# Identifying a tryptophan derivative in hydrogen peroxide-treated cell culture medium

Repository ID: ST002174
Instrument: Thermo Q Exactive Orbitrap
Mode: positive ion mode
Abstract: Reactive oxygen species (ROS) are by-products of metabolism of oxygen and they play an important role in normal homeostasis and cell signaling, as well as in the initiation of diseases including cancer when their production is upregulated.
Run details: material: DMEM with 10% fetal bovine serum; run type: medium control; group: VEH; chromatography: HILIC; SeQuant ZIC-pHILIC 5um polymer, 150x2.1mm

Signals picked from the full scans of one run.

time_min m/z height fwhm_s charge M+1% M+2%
6.04 135.088 4.2e4 56 - - -
6.06 184.096 8.4e4 28 - - -
6.06 324.091 7.8e4 28 - - -
6.06 226.227 6.6e4 30 - - -
6.06 306.121 4.6e4 28 - - -
6.06 174.076 4.4e4 30 - - -
6.08 212.039 8.7e4 21 - - -
6.08 246.113 5.8e4 25 - - -
6.08 97.040 3.2e4 22 - - -
6.08 242.031 3.0e4 22 - - -
6.08 74.086 2.6e4 50 - - -
6.11 230.247 6.8e4 46 - - -
6.11 115.087 3.5e4 42 - - -
6.13 122.071 1.9e5 5 - - -
6.13 140.082 1.9e5 5 - - -
6.13 137.082 1.8e5 5 - - -
6.13 136.087 9.2e4 5 - - -
6.13 167.093 8.4e4 5 - - -
6.13 154.097 7.2e4 5 - - -
6.13 152.082 7.2e4 5 - - -
6.13 128.082 7.0e4 5 - - -
6.13 149.082 6.9e4 5 - - -
6.13 179.092 6.5e4 8 - - -
6.13 163.097 6.2e4 5 - - -
6.13 123.067 6.1e4 8 - - -
6.13 209.103 6.1e4 28 - - -
6.13 138.066 5.0e4 11 - - -
6.13 175.097 4.6e4 7 - - -
6.13 164.981 3.9e4 127 - - -
6.13 148.087 3.4e4 9 - - -
6.13 100.051 3.3e4 34 - - -
6.13 138.102 3.2e4 11 - - -
6.13 165.113 3.1e4 24 - - -
6.13 168.113 2.6e4 13 - - -
6.15 220.177 1.1e5 26 1 9 -
6.15 212.151 7.6e4 36 - - -
6.17 202.107 2.1e5 26 - - -
6.17 258.073 1.2e5 28 - - -
6.17 291.234 1.2e5 33 1 18 -
6.17 225.069 1.0e5 19 - - -
